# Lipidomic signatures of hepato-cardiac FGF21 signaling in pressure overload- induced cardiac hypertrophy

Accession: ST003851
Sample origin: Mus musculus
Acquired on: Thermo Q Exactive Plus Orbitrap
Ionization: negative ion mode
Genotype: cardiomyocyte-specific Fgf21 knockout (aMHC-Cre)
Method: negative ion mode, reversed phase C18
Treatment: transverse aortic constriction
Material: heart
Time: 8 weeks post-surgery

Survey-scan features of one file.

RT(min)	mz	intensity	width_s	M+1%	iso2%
18.20	435.0278	6.2e4	12	-	-
18.21	511.0400	7.3e4	120	-	-
18.22	333.0186	9.3e4	75	-	-
18.22	267.0064	6.3e4	69	-	-
18.23	158.8919	2.0e5	19	-	-
18.23	199.8501	7.7e4	4	-	-
18.23	230.9881	6.5e4	11	-	-
18.25	308.9982	7.1e4	176	-	-
18.28	465.0181	1.0e5	95	-	-
18.28	219.0045	8.8e4	145	-	-
18.28	257.0052	8.6e4	185	-	-
18.28	248.9957	6.4e4	43	-	-
18.28	459.0477	6.1e4	12	-	-
18.28	521.0445	6.0e4	12	-	-
18.29	577.0322	7.8e4	55	-	-
18.29	441.2534	6.1e4	5	-	-
18.31	208.8484	1.8e5	27	-	-
18.33	1045.8611	7.0e4	80	-	-
18.33	199.8501	6.2e4	6	-	-
18.35	605.0635	6.4e4	11	-	-
18.35	481.0133	6.2e4	12	-	-
18.37	230.9881	6.7e4	9	-	-
18.37	183.0089	6.2e4	6	-	-
18.38	860.5916	1.3e5	127	-	-
18.39	199.8502	7.4e4	23	-	-
18.40	323.1692	7.7e4	45	-	-
18.40	569.0242	6.6e4	56	-	-
18.44	230.9881	6.6e4	6	-	-
18.44	421.0122	6.3e4	61	-	-
18.45	291.0075	1.2e5	195	-	-
18.47	307.0025	7.6e4	96	-	-
18.47	239.0144	6.0e4	41	-	-
18.48	433.0486	6.6e4	55	-	-
18.48	517.0312	6.4e4	55	-	-
18.51	369.0361	8.1e4	306	-	-
18.51	385.0313	7.4e4	70	-	-
18.51	254.0058	7.1e4	129	-	-
18.51	467.0340	6.9e4	61	-	-
18.51	171.0189	6.1e4	19	-	-
18.51	276.9916	6.0e4	65	-	-
18.52	429.0371	7.8e4	260	-	-
18.52	315.0077	7.5e4	78	-	-
18.52	623.0542	7.0e4	61	-	-
18.52	411.1660	6.7e4	11	-	-
18.52	221.0241	6.6e4	37	-	-
18.52	537.0180	6.3e4	69	-	-
18.52	559.0217	6.2e4	23	-	-
18.52	271.9967	6.2e4	14	-	-
18.53	176.8584	2.8e5	11	-	-
18.53	743.6362	1.2e5	66	-	-
18.53	424.1783	1.2e5	65	-	-
18.53	627.0292	6.6e4	112	-	-
18.53	206.9879	6.0e4	9	-	-
18.54	423.0082	7.3e4	48	-	-
18.54	391.0024	6.4e4	37	-	-
18.54	587.0357	6.1e4	6	-	-
18.55	839.6198	6.7e4	107	-	-
18.55	639.0662	6.0e4	18	-	-
18.56	309.1536	7.0e4	34	-	-
18.56	539.0350	6.1e4	63	-	-
18.57	410.1625	2.5e5	92	-	-
18.57	519.0269	8.0e4	366	-	-
18.58	529.0307	8.1e4	180	-	-
18.58	635.0542	6.6e4	21	-	-
18.58	335.0141	6.5e4	33	-	-
18.58	353.0048	6.1e4	70	-	-
18.59	633.0377	7.0e4	37	-	-
18.60	621.0384	6.0e4	21	-	-
18.61	763.6045	3.5e5	89	27	-
18.62	176.8584	2.4e5	6	-	-
18.62	747.6093	1.4e5	49	-	-
18.62	1044.8578	1.0e5	57	-	-
18.62	513.0192	7.9e4	88	-	-
18.62	230.9878	7.0e4	4	-	-
18.62	563.0535	6.2e4	25	-	-
18.62	760.5858	6.0e4	33	-	-
18.63	643.0411	6.3e4	58	-	-
18.63	461.0436	6.3e4	4	-	-
18.63	269.0021	6.2e4	28	-	-
18.63	279.0065	6.1e4	104	-	-
18.64	279.1638	2.9e5	78	-	-
18.66	742.6326	2.2e5	79	-	-
18.66	396.1467	2.2e5	75	-	-
18.66	659.3432	9.4e4	41	-	-
18.66	187.0966	6.5e4	108	-	-
18.66	573.0573	6.2e4	53	-	-
18.68	746.6077	2.7e5	60	-	-
18.68	176.8584	2.4e5	16	-	-
18.68	397.2270	1.2e5	33	-	-
18.68	266.1515	1.1e5	49	-	-
18.68	233.0040	1.1e5	80	-	-
18.68	382.1313	1.0e5	53	-	-
18.68	327.1918	9.5e4	56	-	-
18.68	313.1760	7.5e4	51	-	-
18.68	295.1377	6.7e4	55	-	-
18.68	527.0149	6.0e4	15	-	-
18.69	267.0064	8.9e4	39	-	-
18.69	275.1406	6.1e4	33	-	-
18.70	181.0530	9.0e4	55	-	-
18.70	673.3587	8.2e4	26	-	-
18.70	665.0439	6.3e4	7	-	-
18.73	207.0114	2.1e5	68	-	-
18.73	212.9974	8.9e4	19	-	-
18.73	425.1103	8.6e4	35	-	-
18.73	307.1954	6.9e4	55	-	-
18.73	1028.8694	6.8e4	46	-	-
18.74	309.1747	3.0e5	58	19	-
18.74	208.8484	1.3e5	15	-	-
18.74	299.1491	1.0e5	61	-	-
18.74	597.0557	6.7e4	87	-	-
18.75	709.6477	6.1e4	6	-	-
18.77	367.0206	6.6e4	29	-	-
18.78	312.1676	1.4e5	34	-	-
18.78	425.2587	8.2e4	33	-	-
18.79	297.1467	2.8e5	92	16	-
18.79	337.2063	1.6e5	62	-	-
18.79	645.3274	7.9e4	52	-	-
18.79	543.0467	6.9e4	36	-	-
18.80	367.2318	7.9e4	26	-	-
18.80	726.6459	7.6e4	5	-	-
18.80	455.0142	6.9e4	114	-	-
18.80	341.2070	6.0e4	29	-	-
18.81	293.1798	2.9e5	69	-	-
18.81	327.1807	2.7e5	57	-	-
18.81	341.1963	1.5e5	59	-	-
18.81	355.0202	1.4e5	160	-	-
18.81	1025.7978	8.0e4	23	-	-
18.81	547.0216	7.2e4	100	-	-
18.81	547.0583	6.0e4	38	-	-
18.82	353.2010	2.5e5	54	19	-
18.82	353.2161	1.1e5	45	-	-
18.82	197.0023	8.3e4	30	-	-
18.82	411.0946	7.9e4	48	-	-
18.82	491.0540	6.0e4	4	-	-
18.83	242.1760	7.0e4	131	-	-
18.83	303.0075	6.0e4	5	-	-
18.84	341.0041	1.2e5	44	-	-
18.84	381.2324	1.0e5	57	-	-
18.84	1011.7820	6.2e4	29	-	-
18.85	746.6141	2.1e5	9	-	-
18.85	730.6200	1.6e5	23	-	-
18.85	473.2830	9.1e4	32	-	-
18.86	326.1842	1.3e5	88	-	-
18.86	581.5270	9.2e4	17	-	-
18.86	183.0089	7.8e4	14	-	-
18.87	545.0257	7.1e4	86	-	-
18.87	175.0866	6.9e4	97	-	-
18.88	609.5581	1.1e5	19	-	-
18.88	701.5849	6.6e4	13	-	-
18.89	159.0552	1.1e5	29	-	-
18.91	605.0635	7.4e4	3	-	-
18.91	623.0542	6.2e4	13	-	-
18.92	212.1034	1.2e5	106	-	-
18.92	299.0158	6.6e4	7	-	-
18.92	491.0539	6.0e4	9	-	-
18.92	255.0261	6.0e4	34	-	-
18.93	477.0382	8.4e4	15	-	-
18.93	571.0414	6.2e4	12	-	-
18.95	243.0774	2.8e5	47	-	-
18.95	445.0324	7.9e4	13	-	-
18.95	395.0355	7.7e4	9	-	-
18.95	515.0151	7.3e4	53	-	-
18.96	176.8584	1.3e5	4	-	-
18.96	367.0044	1.1e5	7	-	-
18.96	527.0350	8.5e4	89	-	-
18.96	195.0067	8.4e4	9	-	-
18.96	509.0442	8.3e4	7	-	-
18.96	230.1031	8.2e4	14	-	-
18.96	495.0290	8.1e4	56	-	-
18.96	230.9883	7.7e4	11	-	-
18.96	245.0042	7.3e4	47	-	-
18.96	481.0131	7.1e4	35	-	-
18.96	334.9981	7.0e4	14	-	-
18.96	206.9879	6.1e4	16	-	-
18.96	276.9916	6.0e4	9	-	-
18.98	187.9409	4.1e5	5	-	-
18.98	267.0101	2.5e5	5	-	-
18.98	285.0006	1.9e5	4	-	-
18.98	235.0032	1.9e5	3	-	-
18.98	299.0164	1.8e5	5	-	-
18.98	188.9807	1.8e5	3	-	-
18.98	349.0136	1.6e5	7	-	-
18.98	317.0070	1.5e5	6	-	-
18.98	286.1413	1.4e5	8	-	-
18.98	241.0103	1.3e5	14	-	-
18.98	331.0231	1.3e5	5	-	-
18.98	220.9874	1.3e5	3	-	-
18.98	272.1257	1.2e5	7	-	-
18.98	381.0201	1.1e5	11	-	-
18.98	259.0011	1.1e5	11	-	-
18.98	363.0296	1.1e5	7	-	-
18.98	399.0105	1.1e5	8	-	-
18.98	201.0873	1.1e5	9	-	-
18.98	252.9941	1.1e5	5	-	-
18.98	194.9879	1.0e5	5	-	-
18.98	212.9974	9.8e4	14	-	-
18.98	413.0260	9.7e4	7	-	-
18.98	239.0146	9.5e4	13	-	-
18.98	162.9976	9.5e4	13	-	-
18.98	249.0191	8.6e4	8	-	-
